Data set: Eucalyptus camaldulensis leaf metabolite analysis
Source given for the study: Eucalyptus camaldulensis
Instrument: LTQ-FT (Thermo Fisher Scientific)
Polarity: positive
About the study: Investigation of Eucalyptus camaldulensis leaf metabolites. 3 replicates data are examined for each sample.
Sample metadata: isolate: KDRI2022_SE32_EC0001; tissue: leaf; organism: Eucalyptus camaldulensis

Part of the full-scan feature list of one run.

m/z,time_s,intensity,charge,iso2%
495.167,2081,1.9e5,1,-
533.204,2081,1.2e5,1,-
495.193,2081,1.1e5,1,25
473.187,2081,1.0e5,1,-
239.128,2081,8.9e4,-,-
235.181,2082,1.2e5,-,-
399.238,2088,3.6e5,1,-
399.227,2088,9.1e4,1,-
235.181,2090,1.5e5,-,-
420.223,2094,1.1e5,-,-
425.179,2094,1.0e5,-,-
376.039,2096,1.8e5,-,-
548.271,2096,1.4e5,-,-
483.224,2100,1.4e5,-,-
649.251,2100,1.0e5,1,-
556.276,2100,9.1e4,1,-
500.250,2100,8.4e4,-,-
419.098,2101,4.5e5,1,-
419.085,2101,7.9e4,1,-
533.224,2104,5.2e5,1,-
495.184,2104,4.2e5,1,-
555.206,2104,2.8e5,1,-
490.229,2104,1.6e5,1,-
473.202,2104,8.0e4,-,-
485.236,2108,4.9e5,1,-
480.281,2108,1.9e5,1,-
563.247,2108,9.0e4,1,-
625.214,2110,1.4e5,-,-
642.240,2110,8.7e4,1,-
647.196,2110,8.7e4,-,-
441.174,2115,2.4e5,-,-
436.218,2115,1.3e5,1,-
508.276,2115,1.0e5,1,-
549.161,2117,3.7e5,1,-
471.221,2118,1.5e5,1,-
635.198,2122,2.7e5,1,-
652.225,2122,2.7e5,1,5
657.180,2122,1.2e5,1,-
1286.417,2125,9.6e4,1,-
525.195,2127,8.4e4,-,-
466.266,2130,1.1e5,1,-
235.181,2132,2.0e5,-,-
539.213,2132,1.1e5,-,-
481.171,2134,3.9e5,1,-
516.208,2134,2.7e5,1,-
376.039,2134,2.6e5,1,97
521.164,2134,1.5e5,-,-
629.280,2134,9.7e4,-,-
380.033,2134,9.0e4,1,-
624.324,2134,8.8e4,-,-
498.292,2136,1.5e5,1,-
637.214,2136,1.2e5,-,-
385.186,2136,1.1e5,-,-
654.241,2136,9.3e4,-,-
405.177,2138,1.2e5,-,-
397.150,2142,7.7e4,-,-
537.269,2148,2.4e5,1,-
515.286,2148,2.2e5,1,-
532.313,2148,1.2e5,-,-
478.266,2148,9.7e4,-,-
795.347,2148,8.7e4,1,-
483.221,2148,7.9e4,-,-
447.221,2152,3.5e5,1,-
442.265,2152,2.4e5,1,-
866.498,2152,1.2e5,1,-
871.453,2152,9.6e4,1,-
555.281,2156,1.4e6,1,5
577.263,2156,1.4e6,1,5
572.308,2156,1.2e6,1,4
572.285,2156,2.2e5,1,-
555.259,2156,1.9e5,1,5
577.240,2156,1.9e5,1,-
1126.583,2156,1.4e5,1,-
532.312,2159,1.4e5,1,-
378.036,2161,2.2e5,-,-
235.181,2161,1.5e5,-,-
577.227,2162,1.5e5,-,-
555.245,2162,1.2e5,-,-
497.203,2165,8.5e5,1,-
519.185,2165,1.9e5,-,-
514.229,2165,1.7e5,1,-
497.185,2165,1.2e5,-,-
629.279,2165,8.5e4,-,-
442.265,2171,1.2e5,-,-
447.221,2171,9.8e4,-,-
866.499,2171,9.7e4,-,-
871.454,2171,8.4e4,-,-
527.237,2171,7.8e4,-,-
951.481,2173,1.4e5,1,-
946.525,2173,1.0e5,1,-
521.203,2174,3.1e6,1,3
527.247,2174,1.3e6,1,2
522.292,2174,1.1e6,1,3
503.192,2174,1.6e5,-,-
329.160,2174,1.1e5,-,-
1041.401,2174,8.0e4,-,-
505.265,2175,6.1e5,1,-
521.184,2175,4.8e5,1,-
1031.508,2175,4.3e5,1,14
487.255,2175,4.2e5,1,-
1026.552,2175,2.8e5,1,18
1009.526,2175,2.6e5,1,20
522.272,2175,1.7e5,1,-
1025.463,2175,1.7e5,1,22
553.302,2175,1.3e5,1,-
522.284,2177,9.7e4,-,-
552.339,2181,8.5e4,-,-
539.213,2182,1.1e5,1,-
545.224,2184,1.9e5,-,-
562.250,2184,1.7e5,1,-
567.206,2184,1.6e5,-,-
641.243,2184,8.4e4,-,-
535.252,2186,6.2e5,1,-
1074.517,2186,1.1e5,-,-
735.361,2186,9.9e4,-,-
513.270,2188,4.9e5,1,2
378.037,2188,1.8e5,-,-
530.307,2188,1.8e5,1,36
311.149,2188,1.7e5,-,-
535.263,2188,1.0e5,1,-
532.242,2188,8.1e4,2,-
530.297,2190,1.9e6,1,3
841.425,2190,1.1e6,1,15
1047.519,2190,9.9e5,1,16
657.313,2190,7.0e5,1,8
1042.563,2190,6.9e5,1,20
347.171,2190,5.7e5,1,-
639.303,2190,4.1e5,1,-
329.160,2190,3.6e5,1,-
841.375,2190,2.6e5,1,-
621.292,2190,2.4e5,1,-
823.415,2190,1.8e5,1,-
1047.441,2190,1.7e5,1,11
1025.537,2190,1.5e5,1,20
675.325,2190,1.3e5,-,-
1169.581,2190,1.3e5,1,-
1042.486,2190,1.2e5,1,-
985.469,2190,1.1e5,1,-
535.232,2190,1.1e5,1,-
495.260,2190,1.0e5,-,-
657.283,2190,1.0e5,1,-
530.277,2192,2.0e5,1,-
311.150,2192,1.3e5,-,-
807.347,2195,2.4e5,1,-
547.237,2198,2.1e5,1,-
376.039,2199,2.0e5,1,102
551.284,2199,1.0e5,-,-
380.033,2199,8.2e4,-,-
562.250,2201,1.1e5,1,-
385.186,2203,1.2e5,-,-
572.307,2207,2.5e5,1,-
577.263,2207,2.4e5,1,-
521.202,2207,1.3e5,-,-
537.270,2207,1.1e5,1,-
615.208,2212,4.1e5,1,7
235.181,2212,1.6e5,1,-
532.240,2212,8.1e4,-,-
673.214,2214,1.8e5,1,8
533.258,2215,4.0e5,1,-
528.302,2215,2.1e5,1,-
235.181,2217,1.4e5,-,-
497.202,2223,2.0e5,1,-
514.229,2223,1.4e5,1,-
519.184,2223,9.7e4,-,-
639.300,2227,1.4e5,-,-
674.303,2227,8.3e4,-,-
625.248,2228,8.7e4,-,-
620.292,2228,7.9e4,-,-
522.292,2230,8.8e5,1,3
527.247,2230,6.8e5,1,-
487.254,2231,4.0e5,1,-
1031.507,2231,1.4e5,1,-
522.272,2231,1.2e5,1,-
1026.552,2231,1.1e5,1,-
505.265,2233,9.0e4,-,-
535.218,2233,7.7e4,1,-
561.234,2237,9.0e4,1,-
378.036,2239,2.0e5,-,-
521.203,2240,4.7e6,1,3
521.185,2240,7.5e5,1,2
503.192,2240,2.6e5,1,-
543.185,2240,1.9e5,1,-
522.199,2240,1.1e5,-,-
1063.383,2240,8.1e4,-,-
1041.402,2242,4.7e5,1,19
1033.470,2245,2.8e5,1,14
376.041,2245,2.3e5,-,-
378.038,2245,2.1e5,-,-
235.182,2245,1.5e5,-,-
530.284,2245,1.2e5,-,-
1055.453,2245,1.2e5,1,18
530.297,2246,1.3e6,1,3
1047.519,2246,4.4e5,1,15
513.271,2246,3.5e5,1,-
1042.564,2246,3.3e5,1,19
841.426,2246,1.9e5,1,-
530.277,2246,1.7e5,1,-
347.171,2246,1.2e5,-,-
329.160,2246,1.2e5,1,-
535.232,2246,1.0e5,1,-
535.252,2248,5.9e5,1,4
497.202,2252,1.9e5,-,-
704.329,2252,1.7e5,1,-
687.303,2252,1.6e5,1,-
709.285,2252,1.6e5,1,-
633.293,2252,1.5e5,1,-
661.285,2258,8.5e4,1,-
563.250,2260,8.6e4,-,-
615.209,2262,4.3e5,1,-
378.037,2262,2.0e5,-,-
499.291,2265,8.4e5,1,-
516.318,2265,2.2e5,1,-
521.273,2265,1.7e5,-,-
1019.559,2265,1.6e5,1,-
499.273,2265,1.3e5,1,-
633.293,2270,1.2e5,1,-
509.273,2270,9.4e4,1,-
504.317,2270,8.8e4,1,-
378.037,2276,1.7e5,-,-
235.181,2287,1.6e5,1,-
543.185,2292,2.5e5,1,-
521.203,2293,4.3e6,1,2
521.196,2293,5.4e5,1,1
503.193,2293,2.6e5,1,-
378.036,2293,2.4e5,1,31
376.039,2293,2.3e5,-,-
235.181,2293,1.7e5,-,-
1063.386,2293,1.1e5,1,-
521.212,2295,3.5e5,1,29
1041.405,2295,1.8e5,1,17
713.338,2296,1.3e5,1,-
708.382,2296,1.1e5,1,8
535.219,2300,5.3e5,1,3
673.214,2300,2.0e5,1,9
551.286,2300,1.3e5,1,-
530.297,2300,8.7e4,1,-
631.203,2301,1.6e5,1,9
563.249,2317,9.7e5,1,4
479.189,2317,2.9e5,1,-
563.228,2317,1.5e5,1,-
474.234,2317,1.3e5,1,-
724.377,2329,1.2e5,1,-
729.332,2329,9.7e4,1,-
521.273,2333,1.8e5,1,-
516.317,2333,1.7e5,1,-
499.291,2333,1.1e5,1,-
615.208,2335,9.5e4,1,-
531.366,2337,1.2e5,1,-
277.178,2337,1.0e5,1,-
673.214,2341,8.4e4,1,-
551.250,2347,1.0e5,1,-
645.293,2349,5.0e5,1,8
645.264,2350,9.0e4,1,7
667.275,2350,8.0e4,1,-
535.218,2352,1.5e5,1,-
376.038,2354,1.9e5,1,107
235.181,2354,1.6e5,-,-
549.234,2369,1.5e5,1,4
810.417,2376,1.1e5,-,-
376.039,2384,1.9e5,1,96
810.919,2384,1.0e5,-,-
376.038,2407,1.2e5,-,-
643.278,2412,2.3e5,1,6
376.038,2416,1.5e5,-,-
549.234,2418,9.9e4,1,5
376.038,2424,1.5e5,1,-
378.035,2441,1.3e5,-,-
235.181,2445,1.4e5,-,-
378.036,2463,1.3e5,1,-
1032.534,2466,1.0e5,1,16
329.142,2471,3.3e5,-,-
629.392,2474,9.2e4,1,-
329.142,2477,5.5e5,2,-
638.236,2477,3.7e5,1,4
329.135,2477,1.3e5,2,-
657.304,2477,8.3e4,1,37
1313.549,2478,8.3e4,1,30
657.278,2479,7.1e6,1,5
407.196,2479,2.7e5,1,-
376.039,2479,2.2e5,-,-
378.038,2479,2.2e5,-,-
363.205,2479,9.3e4,1,-
308.002,2481,7.9e4,1,-
407.193,2482,1.6e5,1,-
235.182,2484,1.5e5,1,-
1032.533,2485,9.2e4,1,13
378.036,2496,1.6e5,-,-
543.318,2506,8.0e4,1,-
699.358,2528,1.1e5,1,6
481.426,2532,1.4e5,1,6
657.278,2535,1.6e6,1,8
646.233,2535,3.8e5,1,6
657.249,2535,3.0e5,1,7
329.142,2535,2.9e5,2,-
376.040,2535,1.2e5,-,-
407.193,2535,9.5e4,1,-
235.181,2535,8.7e4,-,-
376.038,2546,1.2e5,1,13
599.410,2550,3.2e5,1,9
699.358,2553,7.9e4,1,-
235.181,2556,1.1e5,1,-
271.188,2569,8.4e4,1,-
235.181,2578,9.9e4,-,-
235.181,2596,1.2e5,-,-
378.036,2596,1.1e5,-,-
378.037,2606,9.7e4,-,-
376.040,2606,9.5e4,-,-
235.181,2615,9.7e4,-,-
646.233,2617,1.2e5,1,7
378.035,2625,9.6e4,1,42
455.280,2625,9.3e4,1,5
235.181,2627,1.2e5,-,-
235.181,2644,9.4e4,-,-
235.181,2654,1.1e5,1,-
378.036,2660,9.8e4,-,-
235.181,2666,9.6e4,-,-
235.181,2694,9.5e4,1,-
376.038,2694,8.3e4,1,-
904.530,2696,8.2e4,1,21
235.181,2706,9.7e4,1,13
920.525,2709,7.8e4,1,17
904.529,2713,7.9e4,1,21
920.524,2725,8.2e4,1,16
235.181,2735,9.5e4,1,-
630.219,2818,8.1e4,1,5
501.176,2834,1.0e5,1,-
376.038,2836,7.8e4,1,96
455.280,2837,2.6e5,1,4
473.290,2837,2.0e5,1,3
747.431,2864,2.1e5,1,8
763.426,2864,7.8e4,1,14
621.272,2871,1.9e5,1,8
742.476,2876,7.9e4,1,-
797.520,2906,9.8e4,1,16
455.280,2910,1.6e5,1,4
473.290,2910,1.2e5,1,3
779.457,2912,9.6e4,1,8
1124.685,2965,1.1e5,1,12
455.280,2976,8.2e4,1,-
1123.681,2997,1.6e5,-,-
309.999,3006,1.2e5,1,39
308.001,3009,9.1e4,1,71
609.272,3042,8.2e4,-,-
609.282,3060,1.1e6,-,-
810.419,3060,3.8e5,2,-
610.285,3067,2.7e5,-,-
609.257,3067,1.2e5,-,-
1124.686,3067,8.1e4,-,-
1101.700,3088,8.4e4,1,21
